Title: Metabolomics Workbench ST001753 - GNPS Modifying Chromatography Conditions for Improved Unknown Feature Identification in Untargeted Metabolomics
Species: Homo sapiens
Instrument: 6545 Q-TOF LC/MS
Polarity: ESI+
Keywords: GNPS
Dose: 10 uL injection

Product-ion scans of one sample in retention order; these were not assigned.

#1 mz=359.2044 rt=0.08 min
45.046[0.19]
59.059[0.38]
69.043[0.12]
91.052[0.04]
113.059[0.25]
116.068[0.04]
131.068[0.05]
139.128[0.06]
177.088[1.00]
177.856[0.06]
178.085[0.11]
203.132[0.13]
207.098[0.44]
208.092[0.16]
223.126[0.22]
248.094[0.07]
341.209[0.10]
359.204[0.16]

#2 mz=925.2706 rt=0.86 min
223.063[0.12]
281.051[0.15]
282.052[0.07]
297.083[0.09]
355.070[0.53]
356.071[0.30]
371.101[1.00]
372.102[0.61]
373.100[0.12]
429.089[0.51]
430.090[0.37]
431.087[0.08]
445.120[0.47]
446.121[0.36]
447.119[0.09]
503.108[0.07]
520.140[0.08]
925.269[0.14]

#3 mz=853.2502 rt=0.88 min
223.065[0.25]
281.052[0.24]
297.083[0.19]
355.070[0.77]
356.071[0.62]
357.068[0.69]
358.068[0.30]
371.101[0.98]
372.103[0.96]
373.100[1.00]
374.100[0.47]
429.088[0.21]
430.089[0.26]
431.089[0.26]
445.119[0.27]
446.121[0.43]
447.118[0.53]
448.119[0.38]

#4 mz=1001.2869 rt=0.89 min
281.050[0.32]
355.068[0.40]
356.071[0.35]
357.068[0.28]
371.101[1.00]
372.102[0.80]
373.100[0.66]
374.100[0.28]
429.088[0.32]
430.091[0.31]
431.087[0.36]
445.120[0.55]
446.120[0.44]
447.120[0.54]
448.116[0.29]
505.107[0.29]
966.249[0.23]
1001.285[0.52]

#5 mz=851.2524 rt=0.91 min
223.088[0.21]
281.092[0.25]
282.093[0.14]
297.127[0.15]
298.128[0.09]
355.132[0.79]
356.133[0.51]
357.129[0.10]
371.168[1.00]
372.169[0.78]
373.167[0.19]
429.173[0.26]
430.174[0.22]
445.209[0.44]
446.210[0.44]
447.208[0.10]
504.217[0.14]
577.648[0.14]

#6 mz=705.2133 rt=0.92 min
223.089[0.37]
224.090[0.32]
225.086[0.33]
355.133[0.42]
356.132[0.55]
357.131[0.61]
358.131[0.42]
369.418[0.95]
370.421[0.55]
371.167[0.61]
372.168[0.85]
373.169[1.00]
374.167[0.82]
430.174[0.44]
431.175[0.51]
432.174[0.58]
447.207[0.45]
448.208[0.48]

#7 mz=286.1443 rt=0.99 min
112.077[0.36]
201.052[1.00]
201.132[0.06]
286.148[0.59]

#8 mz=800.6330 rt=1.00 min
184.073[1.00]
185.077[0.06]
782.565[0.10]

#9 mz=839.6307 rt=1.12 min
184.073[0.96]
185.075[0.11]
519.432[0.03]
782.567[0.42]
803.546[0.03]
821.546[0.03]
821.595[0.03]
822.555[0.04]
839.633[1.00]

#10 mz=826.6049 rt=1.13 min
184.074[1.00]
185.074[0.05]
808.581[0.55]
809.587[0.15]
809.679[0.03]

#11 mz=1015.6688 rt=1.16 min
104.106[0.11]
184.073[0.05]
198.087[0.02]
478.310[0.01]
496.339[0.08]
502.325[0.02]
520.342[0.12]
521.340[0.01]
623.442[0.03]
624.129[0.01]
637.539[0.02]
1015.669[1.00]

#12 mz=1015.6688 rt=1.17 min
184.070[0.07]
282.275[0.01]
337.270[0.02]
478.330[0.03]
494.878[0.01]
496.337[0.23]
496.727[0.01]
497.335[0.01]
520.344[0.16]
521.341[0.01]
534.362[0.02]
599.432[0.05]
683.439[0.03]
828.551[0.03]
1004.838[0.04]
1015.671[1.00]

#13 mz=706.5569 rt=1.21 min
184.074[1.00]
185.077[0.09]
186.076[0.07]
187.082[0.03]
518.320[0.08]

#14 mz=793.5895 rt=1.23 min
86.095[0.04]
184.074[1.00]
429.094[0.04]
793.593[0.29]

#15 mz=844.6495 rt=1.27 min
184.072[0.27]
445.132[0.03]
786.602[1.00]
787.600[0.24]

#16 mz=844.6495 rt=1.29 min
98.983[0.03]
184.074[0.25]
185.077[0.08]
415.154[0.05]
786.597[1.00]
787.604[0.08]
788.743[0.03]

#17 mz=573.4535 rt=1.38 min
89.058[0.28]
135.114[0.18]
137.131[0.34]
184.074[1.00]
191.082[0.31]
263.798[0.11]
279.222[0.10]
329.248[0.11]
360.303[0.17]
369.319[0.28]
374.222[0.18]
400.286[0.11]
409.302[0.17]
419.313[0.22]
425.352[0.12]
462.330[0.12]
555.426[0.51]
556.453[0.12]

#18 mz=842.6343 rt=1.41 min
184.071[0.13]
186.075[0.07]
205.019[0.06]
258.284[0.06]
495.389[0.04]
717.118[0.05]
784.582[1.00]
785.581[0.15]
785.715[0.03]
806.561[0.06]
824.569[0.07]

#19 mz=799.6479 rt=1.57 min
184.073[1.00]
185.078[0.05]
781.550[0.09]
782.563[0.08]
799.654[0.31]

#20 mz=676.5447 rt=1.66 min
94.072[0.04]
184.073[1.00]
185.077[0.12]
186.078[0.04]
632.521[0.04]
660.111[0.03]
676.551[0.14]

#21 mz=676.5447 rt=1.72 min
123.082[0.07]
181.116[0.06]
184.073[1.00]
185.077[0.16]
186.077[0.04]
676.546[0.12]

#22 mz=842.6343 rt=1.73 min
184.072[0.50]
782.986[0.03]
784.585[1.00]
785.578[0.05]
786.869[0.04]
806.570[0.08]
824.589[0.04]

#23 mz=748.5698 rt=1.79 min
131.085[0.03]
144.125[0.07]
184.072[1.00]
185.076[0.13]
186.081[0.09]
279.263[0.03]
357.237[0.04]
359.257[0.08]
364.260[0.13]
385.273[0.19]
420.277[0.03]
465.355[0.03]
509.279[0.06]
607.495[0.05]

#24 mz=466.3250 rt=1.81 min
67.052[0.22]
104.103[0.35]
121.098[0.20]
139.072[0.18]
148.123[0.49]
169.085[0.36]
181.028[0.46]
185.126[0.57]
229.153[0.39]
271.117[0.25]
283.175[0.35]
294.267[0.20]
294.309[1.00]
296.134[0.39]
297.150[0.81]
312.330[0.19]
396.290[0.21]
466.328[0.38]

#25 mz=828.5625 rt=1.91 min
101.096[0.22]
158.980[0.10]
163.146[0.09]
184.052[0.07]
184.073[1.00]
185.076[0.08]
604.599[0.14]
630.615[0.08]
645.484[0.10]
769.480[0.17]
769.591[0.12]
770.589[0.12]
792.564[0.08]
810.586[0.58]
810.674[0.12]
811.601[0.11]
812.118[0.08]
828.551[0.48]

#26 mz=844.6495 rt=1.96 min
121.101[0.08]
184.073[0.22]
785.454[0.04]
785.525[0.04]
785.575[0.04]
786.603[1.00]
787.606[0.13]

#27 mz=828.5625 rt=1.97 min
85.065[0.13]
104.103[0.03]
125.097[0.04]
184.073[1.00]
282.283[0.06]
520.310[0.04]
554.389[0.07]
648.628[0.05]
667.649[0.05]
769.473[0.25]
771.568[0.06]
784.580[0.10]
810.528[0.12]
810.596[0.50]

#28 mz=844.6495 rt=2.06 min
163.109[0.03]
184.073[0.67]
493.377[0.03]
543.357[0.05]
786.600[1.00]
787.606[0.18]
826.592[0.04]

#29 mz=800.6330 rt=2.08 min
86.095[0.04]
184.073[1.00]
185.077[0.08]
782.567[0.11]
782.660[0.03]

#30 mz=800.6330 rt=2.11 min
184.073[1.00]
185.077[0.05]
782.567[0.15]
783.575[0.03]
800.630[0.24]

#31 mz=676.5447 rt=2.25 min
184.073[1.00]
185.077[0.17]
676.549[0.19]

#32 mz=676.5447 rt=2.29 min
86.095[0.05]
184.073[1.00]
185.076[0.12]
282.280[0.03]
676.545[0.18]

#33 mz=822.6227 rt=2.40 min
184.073[1.00]
763.469[0.03]
804.550[0.15]
805.562[0.06]
822.622[0.49]

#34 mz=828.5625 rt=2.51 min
146.982[0.05]
166.105[0.04]
184.073[0.56]
476.545[0.05]
513.234[0.09]
648.635[0.04]
661.678[0.07]
666.629[0.05]
679.418[0.10]
768.819[0.04]
769.470[0.03]
770.467[0.03]
770.595[0.22]
784.576[0.09]
810.600[0.31]
810.660[0.07]
811.584[0.05]
828.564[1.00]

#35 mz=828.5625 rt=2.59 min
164.955[0.03]
184.073[1.00]
185.073[0.07]
477.656[0.04]
581.278[0.09]
645.489[0.12]
666.641[0.06]
769.476[0.29]
770.585[0.25]
784.579[0.13]
794.621[0.04]
810.597[0.24]
811.599[0.14]

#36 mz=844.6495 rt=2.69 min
184.074[0.48]
185.071[0.05]
786.600[1.00]
787.603[0.16]

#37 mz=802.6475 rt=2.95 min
86.060[0.04]
87.093[0.07]
146.979[0.03]
184.073[1.00]
185.076[0.26]
228.084[0.05]
745.582[0.04]
758.570[0.06]
759.568[0.04]
784.581[0.39]
785.588[0.17]

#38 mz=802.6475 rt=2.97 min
86.096[0.03]
184.073[1.00]
185.076[0.14]
228.084[0.13]
426.834[0.03]
745.554[0.03]
758.563[0.05]
784.587[0.25]
785.588[0.10]

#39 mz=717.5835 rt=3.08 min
184.073[1.00]
556.531[0.04]
576.506[0.09]
577.519[0.08]
717.588[0.18]

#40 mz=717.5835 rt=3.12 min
184.073[1.00]
185.080[0.04]
576.511[0.06]
699.556[0.04]
717.590[0.20]

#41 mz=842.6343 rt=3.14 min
184.073[0.23]
185.076[0.04]
575.327[0.03]
642.234[0.03]
707.923[0.06]
730.525[0.03]
784.582[1.00]
785.212[0.04]
785.590[0.23]
808.576[0.04]
824.572[0.05]

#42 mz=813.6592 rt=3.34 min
184.073[1.00]
185.077[0.06]

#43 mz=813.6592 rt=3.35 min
184.073[1.00]
185.077[0.06]

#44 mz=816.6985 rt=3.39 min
184.073[1.00]
185.075[0.11]
186.077[0.05]
758.568[0.51]
759.572[0.14]
816.701[0.24]

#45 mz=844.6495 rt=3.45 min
60.081[0.06]
83.084[0.04]
124.998[0.03]
184.074[0.59]
184.856[0.04]
185.075[0.13]
732.559[0.05]
786.597[1.00]
787.600[0.22]

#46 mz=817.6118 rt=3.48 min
184.073[1.00]
185.076[0.10]
186.076[0.04]
758.569[0.03]
759.576[0.20]
760.581[0.10]

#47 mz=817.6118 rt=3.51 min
184.073[1.00]
185.076[0.06]
759.568[0.12]
760.579[0.06]

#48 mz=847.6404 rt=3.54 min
184.073[1.00]
185.079[0.05]
734.559[0.05]
789.478[0.03]
789.614[0.04]
847.640[0.51]

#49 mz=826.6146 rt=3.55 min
60.081[0.03]
86.096[0.08]
98.986[0.08]
104.104[0.03]
184.073[1.00]
185.075[0.05]
186.078[0.03]
228.079[0.03]
767.476[0.03]
768.560[0.04]
782.561[0.03]
808.585[0.63]
809.588[0.13]

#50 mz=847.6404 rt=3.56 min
155.105[0.04]
184.072[1.00]
185.078[0.04]
788.561[0.03]
830.558[0.06]
847.637[0.57]

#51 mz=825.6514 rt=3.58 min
86.096[0.04]
184.074[1.00]
185.076[0.04]
766.489[0.03]
807.571[0.09]
808.582[0.18]
825.654[0.80]

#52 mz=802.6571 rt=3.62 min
87.099[0.03]
184.073[1.00]
185.078[0.13]
228.082[0.10]
518.333[0.03]
758.575[0.04]
784.584[0.32]
785.585[0.10]

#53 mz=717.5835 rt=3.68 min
43.019[0.04]
86.096[0.07]
184.073[1.00]
576.499[0.12]
577.515[0.07]
717.579[0.25]

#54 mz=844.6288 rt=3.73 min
146.981[0.06]
184.074[0.92]
184.129[0.07]
253.165[0.06]
455.459[0.03]
575.505[0.04]
645.473[0.06]
661.461[0.03]
667.899[0.04]
682.642[0.04]
731.522[0.04]
785.448[0.05]
786.601[0.86]
787.353[0.04]
787.596[0.11]
844.624[1.00]

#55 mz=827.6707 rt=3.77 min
71.071[0.03]
165.012[0.04]
184.073[1.00]
185.071[0.05]
186.077[0.05]
228.081[0.07]
581.253[0.04]
645.487[0.04]
769.492[0.03]
783.583[0.03]
784.557[0.04]
809.584[0.10]
809.663[0.10]
809.713[0.05]
810.576[0.05]
827.669[0.57]

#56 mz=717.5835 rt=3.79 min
184.073[1.00]
185.075[0.07]
576.504[0.08]
577.510[0.09]
717.581[0.10]

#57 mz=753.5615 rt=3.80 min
58.071[0.08]
129.052[0.05]
184.025[0.10]
184.072[1.00]
242.193[0.09]
285.219[0.09]
337.272[0.08]
361.272[0.09]
362.276[0.42]
389.303[0.06]
392.292[0.18]
393.294[0.08]
484.265[0.05]
513.313[0.05]
527.322[0.05]
612.534[0.06]
613.557[0.07]
753.570[0.25]

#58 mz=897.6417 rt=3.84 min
104.106[0.07]
184.075[0.29]
185.072[0.07]
513.812[0.04]
784.584[1.00]
785.582[0.11]
841.562[0.04]

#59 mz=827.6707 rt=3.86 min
184.074[1.00]
187.076[0.05]
334.259[0.05]
769.483[0.03]
770.610[0.04]
809.476[0.03]
809.583[0.07]
809.679[0.04]
810.600[0.06]
827.669[0.33]

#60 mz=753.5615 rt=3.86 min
132.089[0.08]
145.094[0.05]
183.987[0.05]
184.074[1.00]
194.193[0.04]
228.183[0.10]
269.223[0.09]
305.279[0.06]
361.271[0.31]
362.282[0.13]
389.305[0.06]
392.292[0.11]
393.294[0.09]
440.316[0.05]
612.538[0.25]
613.562[0.07]
735.540[0.05]
753.564[0.23]
